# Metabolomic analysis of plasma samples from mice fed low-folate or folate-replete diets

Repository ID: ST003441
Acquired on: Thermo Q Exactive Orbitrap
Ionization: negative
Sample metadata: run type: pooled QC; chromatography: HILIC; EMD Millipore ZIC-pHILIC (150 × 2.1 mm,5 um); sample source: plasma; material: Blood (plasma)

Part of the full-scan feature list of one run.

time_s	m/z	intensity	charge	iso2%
503	444.961	5.2e4	-	-
503	739.765	4.7e4	-	-
503	256.785	3.7e4	-	-
503	888.421	3.7e4	-	-
504	163.025	2.5e5	-	-
504	220.767	2.2e5	-	-
504	267.748	1.2e5	-	-
504	807.292	1.1e5	-	-
504	103.004	1.1e5	-	-
504	269.746	1.0e5	-	-
504	332.126	1.0e5	-	-
504	331.054	9.3e4	-	-
504	333.070	6.7e4	-	-
504	265.750	6.6e4	-	-
504	369.030	6.6e4	-	-
504	887.720	6.4e4	-	-
504	350.657	6.1e4	-	-
504	333.996	5.5e4	-	-
504	887.621	5.5e4	-	-
504	363.023	4.8e4	-	-
504	260.781	4.7e4	-	-
504	966.353	4.6e4	-	-
504	351.658	4.0e4	-	-
504	345.070	3.5e4	-	-
505	303.059	4.1e5	1	-
505	224.763	3.7e5	-	-
505	221.801	1.7e5	-	-
505	191.057	1.6e5	-	-
505	325.041	1.5e5	-	-
505	179.019	1.2e5	-	-
505	413.073	1.1e5	-	-
505	887.923	1.1e5	-	-
505	226.762	9.7e4	-	-
505	306.708	8.4e4	-	-
505	310.706	5.0e4	-	-
505	353.091	4.7e4	-	-
505	386.973	3.6e4	-	-
506	181.072	3.8e5	-	-
506	325.096	3.7e5	1	-
506	246.948	2.7e5	-	-
506	337.064	2.2e5	-	-
506	368.126	1.6e5	-	-
506	315.057	1.4e5	-	-
506	807.020	1.2e5	-	-
506	352.657	7.8e4	-	-
506	354.656	7.3e4	-	-
506	346.081	6.8e4	-	-
506	327.058	6.6e4	-	-
506	308.996	6.0e4	-	-
506	260.943	5.9e4	-	-
506	205.160	5.2e4	-	-
506	304.709	5.1e4	-	-
506	299.013	4.2e4	-	-
506	548.151	3.8e4	-	-
506	216.998	3.8e4	-	-
507	278.057	4.0e5	-	-
507	125.900	3.6e5	-	-
507	248.946	2.7e5	-	-
507	322.084	2.1e5	-	-
507	97.004	2.0e5	-	-
507	334.993	1.8e5	-	-
507	142.918	1.7e5	-	-
507	259.732	1.6e5	-	-
507	257.734	1.4e5	-	-
507	127.898	1.4e5	-	-
507	238.008	1.3e5	-	-
507	324.099	1.1e5	-	-
507	315.985	9.8e4	-	-
507	394.959	9.0e4	-	-
507	807.474	8.8e4	-	-
507	256.736	8.3e4	-	-
507	104.072	8.1e4	-	-
507	293.049	7.7e4	-	-
507	308.708	7.2e4	-	-
507	262.996	6.6e4	-	-
507	157.012	6.3e4	-	-
507	260.998	6.3e4	-	-
507	258.945	6.1e4	-	-
507	261.730	6.0e4	-	-
507	270.928	5.3e4	-	-
507	154.018	5.0e4	-	-
507	306.679	4.8e4	-	-
507	346.119	4.2e4	-	-
508	316.982	4.0e5	1	-
508	213.785	3.6e5	-	-
508	215.782	2.8e5	-	-
508	258.733	2.4e5	-	-
508	260.731	2.2e5	-	-
508	211.787	2.1e5	-	-
508	140.920	1.6e5	-	-
508	262.729	1.3e5	-	-
508	257.820	8.6e4	-	-
508	236.939	8.4e4	-	-
508	304.681	7.9e4	-	-
508	217.779	7.5e4	-	-
508	238.936	6.6e4	-	-
508	264.727	5.6e4	-	-
508	268.930	5.4e4	-	-
508	349.005	4.5e4	-	-
508	224.980	4.1e4	-	-
508	426.086	3.9e4	-	-
508	302.683	3.8e4	-	-
508	84.009	3.7e4	-	-
510	212.786	2.2e5	-	-
510	218.779	2.2e5	-	-
510	214.996	1.9e5	-	-
510	344.147	1.9e5	-	-
510	192.989	1.7e5	-	-
510	182.811	1.1e5	-	-
510	216.993	6.8e4	-	-
510	220.777	6.7e4	-	-
510	339.003	5.6e4	-	-
510	740.016	5.5e4	-	-
510	351.003	4.2e4	-	-
510	273.948	3.9e4	-	-
510	194.986	3.8e4	-	-
510	408.840	3.7e4	-	-
510	410.838	3.6e4	-	-
511	216.781	4.1e5	-	-
511	195.811	3.3e5	-	-
511	330.862	3.1e5	1	-
511	236.963	1.4e5	-	-
511	193.014	1.2e5	-	-
511	807.383	1.2e5	-	-
511	216.955	7.8e4	-	-
511	184.823	7.5e4	-	-
511	246.099	7.2e4	-	-
511	243.099	5.1e4	-	-
511	288.994	4.8e4	-	-
511	224.013	3.6e4	-	-
512	228.088	2.2e5	-	-
512	199.806	2.0e5	-	-
512	173.829	1.6e5	-	-
512	182.825	1.6e5	-	-
512	238.961	1.4e5	-	-
512	887.822	8.9e4	-	-
512	966.577	8.8e4	-	-
512	648.147	8.7e4	-	-
512	152.872	8.5e4	-	-
512	265.922	8.3e4	-	-
512	214.957	8.0e4	-	-
512	255.882	6.5e4	-	-
512	201.803	6.2e4	-	-
512	154.869	6.0e4	-	-
512	292.087	4.3e4	-	-
512	312.852	4.2e4	-	-
512	305.055	3.8e4	-	-
512	290.991	3.6e4	-	-
513	332.860	3.4e5	1	-
513	173.010	3.3e5	-	-
513	99.009	2.2e5	-	-
513	239.116	2.2e5	-	-
513	346.163	1.8e5	-	-
513	111.009	1.6e5	-	-
513	203.093	1.5e5	-	-
513	232.083	1.4e5	-	-
513	208.986	1.4e5	-	-
513	180.827	9.1e4	-	-
513	253.884	8.4e4	-	-
513	986.802	7.6e4	-	-
513	194.997	5.7e4	-	-
513	210.983	5.1e4	-	-
513	358.857	5.1e4	-	-
513	217.072	4.1e4	-	-
513	264.758	4.1e4	-	-
513	204.031	4.0e4	-	-
514	142.999	3.1e5	-	-
514	138.876	3.1e5	-	-
514	136.878	2.9e5	-	-
514	174.829	2.9e5	-	-
514	217.049	2.2e5	-	-
514	201.077	1.6e5	-	-
514	301.105	1.1e5	-	-
514	149.046	9.9e4	-	-
514	140.873	9.5e4	-	-
514	376.867	8.9e4	-	-
514	219.046	8.0e4	-	-
514	292.005	7.6e4	-	-
514	285.046	7.2e4	-	-
514	290.007	7.2e4	-	-
514	987.025	6.6e4	-	-
514	273.110	5.8e4	-	-
514	195.011	5.7e4	-	-
514	336.961	5.6e4	-	-
514	293.055	4.9e4	-	-
514	810.379	4.0e4	-	-
514	72.241	3.7e4	-	-
515	311.126	2.5e5	-	-
515	268.902	1.8e5	-	-
515	114.031	1.7e5	-	-
515	262.094	1.4e5	-	-
515	177.041	1.3e5	-	-
515	212.929	7.9e4	-	-
515	270.899	7.0e4	-	-
515	359.158	5.3e4	-	-
515	356.859	5.3e4	-	-
515	329.154	5.2e4	-	-
515	868.695	3.9e4	-	-
517	209.935	3.2e5	1	42
517	336.899	2.8e5	1	15
517	276.932	2.1e5	-	-
517	311.913	1.4e5	-	-
517	257.925	1.3e5	-	-
517	842.307	1.2e5	1	-
517	226.013	8.7e4	-	-
517	270.798	7.9e4	-	-
517	335.903	7.7e4	-	-
517	247.041	6.5e4	-	-
517	216.810	5.8e4	-	-
517	417.181	4.9e4	-	-
517	290.907	4.6e4	-	-
518	258.921	4.2e5	-	-
518	233.925	1.7e5	-	-
518	287.912	1.6e5	-	-
518	234.922	1.2e5	-	-
518	259.921	9.1e4	-	-
518	172.073	7.9e4	-	-
518	275.936	7.3e4	-	-
518	420.647	7.3e4	-	-
518	266.804	5.8e4	-	-
518	330.084	5.8e4	-	-
518	159.846	5.4e4	-	-
518	260.918	4.8e4	-	-
518	161.843	4.3e4	-	-
518	185.155	3.6e4	-	-
519	78.919	4.2e5	-	-
519	362.957	1.6e5	1	79
519	152.884	1.2e5	-	-
519	329.923	1.1e5	-	-
519	110.899	6.8e4	-	-
519	366.887	6.0e4	-	-
519	421.931	6.0e4	-	-
519	252.942	5.2e4	-	-
519	300.121	3.5e4	-	-
519	370.869	3.5e4	-	-
520	198.955	2.9e5	-	-
520	464.982	1.2e5	-	-
520	986.691	1.1e5	-	-
520	320.093	1.1e5	-	-
520	990.909	9.5e4	-	-
520	289.909	9.4e4	-	-
520	306.014	9.3e4	-	-
520	203.104	8.2e4	-	-
520	148.864	7.7e4	-	-
520	342.132	7.5e4	-	-
520	387.005	5.7e4	-	-
520	164.840	5.4e4	-	-
520	446.971	5.0e4	-	-
520	238.022	4.9e4	-	-
520	284.775	4.5e4	-	-
520	199.955	3.8e4	-	-
521	438.986	2.6e5	-	-
521	285.062	2.6e5	-	-
521	146.867	2.1e5	-	-
521	265.020	1.5e5	-	-
521	549.057	1.5e5	-	-
521	364.890	1.4e5	-	-
521	792.537	1.3e5	-	-
521	406.903	1.2e5	-	-
521	304.017	1.1e5	-	-
521	991.021	8.9e4	-	-
521	990.799	8.9e4	-	-
521	292.892	8.5e4	-	-
521	370.988	8.4e4	-	-
521	236.078	6.6e4	-	-
521	363.972	6.5e4	-	-
521	284.126	6.4e4	-	-
521	223.009	6.2e4	-	-
521	463.985	5.1e4	-	-
521	398.982	4.9e4	-	-
521	145.062	4.5e4	-	-
521	168.990	3.5e4	-	-
522	189.089	2.0e5	-	-
522	509.053	2.0e5	-	-
522	275.054	1.5e5	-	-
522	396.985	1.1e5	-	-
522	346.892	7.8e4	-	-
522	742.931	7.6e4	-	-
522	134.884	7.2e4	-	-
522	437.989	6.3e4	-	-
522	241.030	6.0e4	-	-
522	346.880	5.2e4	-	-
524	144.870	2.0e5	-	-
524	96.922	1.4e5	-	-
524	888.122	1.2e5	-	-
524	142.051	1.1e5	-	-
524	384.972	9.4e4	-	-
524	405.080	8.2e4	-	-
524	102.020	6.1e4	-	-
524	106.041	5.2e4	-	-
525	470.084	3.8e5	-	-
525	506.060	2.8e5	-	-
525	160.062	2.2e5	-	-
525	290.089	1.9e5	-	-
525	986.580	1.4e5	-	-
525	215.119	1.3e5	-	-
525	268.801	1.2e5	-	-
525	157.051	1.2e5	-	-
525	285.035	1.2e5	-	-
525	116.035	1.1e5	-	-
525	150.887	1.0e5	-	-
525	402.086	8.9e4	-	-
525	206.104	7.6e4	-	-
525	439.986	6.9e4	-	-
526	71.014	3.8e5	-	-
526	117.020	2.6e5	-	-
526	105.019	1.5e5	-	-
526	108.902	1.3e5	-	-
526	285.115	1.3e5	-	-
526	202.073	7.2e4	-	-
526	137.025	6.4e4	-	-
526	468.154	5.6e4	-	-
526	297.244	4.7e4	-	-
527	308.100	3.4e5	1	-
527	217.019	2.5e5	-	-
527	160.842	2.3e5	-	-
527	403.083	2.3e5	-	-
527	233.044	1.5e5	-	-
527	378.073	1.1e5	-	-
527	216.946	1.0e5	-	-
527	313.057	1.0e5	-	-
527	483.023	8.0e4	-	-
527	135.895	7.9e4	-	-
527	154.881	6.3e4	-	-
527	213.972	6.1e4	-	-
527	170.082	4.0e4	-	-
527	140.036	3.5e4	-	-
528	379.070	3.7e5	1	-
528	258.983	3.1e5	-	-
528	138.860	2.5e5	-	-
528	136.892	1.5e5	-	-
528	986.913	1.3e5	-	-
528	176.826	1.2e5	-	-
528	303.234	1.1e5	-	-
528	211.974	1.0e5	-	-
528	159.067	9.9e4	-	-
528	217.114	8.0e4	-	-
528	82.954	8.0e4	-	-
528	187.098	7.0e4	-	-
528	229.997	5.9e4	-	-
529	123.062	3.7e5	-	-
529	260.981	3.3e5	-	-
529	425.065	3.1e5	1	39
529	162.839	2.5e5	-	-
529	78.919	1.8e5	-	-
529	88.004	9.9e4	-	-
529	164.836	9.0e4	-	-
529	215.068	8.9e4	-	-
529	424.069	8.7e4	-	-
529	810.472	7.8e4	-	-
529	282.253	7.6e4	-	-
529	122.025	6.9e4	-	-
529	155.108	6.7e4	-	-
529	189.077	5.9e4	-	-
529	84.009	3.8e4	-	-
531	80.965	3.1e5	-	-
531	199.805	2.6e5	-	-
531	74.025	1.3e5	-	-
531	164.072	1.1e5	-	-
531	83.014	1.0e5	-	-
531	321.083	6.1e4	-	-
531	111.020	5.6e4	-	-
532	195.811	3.8e5	-	-
532	306.101	3.5e5	1	-
532	201.802	8.5e4	-	-
532	350.032	7.5e4	-	-
532	178.816	5.8e4	-	-
532	100.041	4.9e4	-	-
532	174.099	4.3e4	-	-
533	176.010	1.5e5	-	-
533	143.072	8.8e4	-	-
533	133.087	5.7e4	-	-
533	141.092	4.4e4	-	-
534	212.021	2.2e5	-	-
534	322.084	1.9e5	-	-
534	305.105	8.7e4	-	-
534	271.103	8.5e4	-	-
534	72.009	7.8e4	-	-
534	200.054	5.6e4	-	-
534	241.218	4.9e4	-	-
535	162.071	2.3e5	-	-
535	110.073	1.4e5	-	-
535	436.160	1.2e5	-	-
535	157.087	8.5e4	-	-
535	214.019	7.5e4	-	-
535	118.080	7.1e4	-	-
535	302.102	6.9e4	-	-
535	118.041	6.5e4	-	-
536	125.900	2.7e5	-	-
536	155.060	2.0e5	-	-
536	137.036	1.5e5	-	-
536	411.166	1.3e5	-	-
536	162.077	1.3e5	-	-
536	103.999	8.8e4	-	-
536	303.126	8.7e4	-	-
536	136.052	8.3e4	-	-
536	221.033	7.8e4	-	-
536	554.213	7.8e4	-	-
536	166.040	7.6e4	-	-
536	165.093	6.8e4	-	-
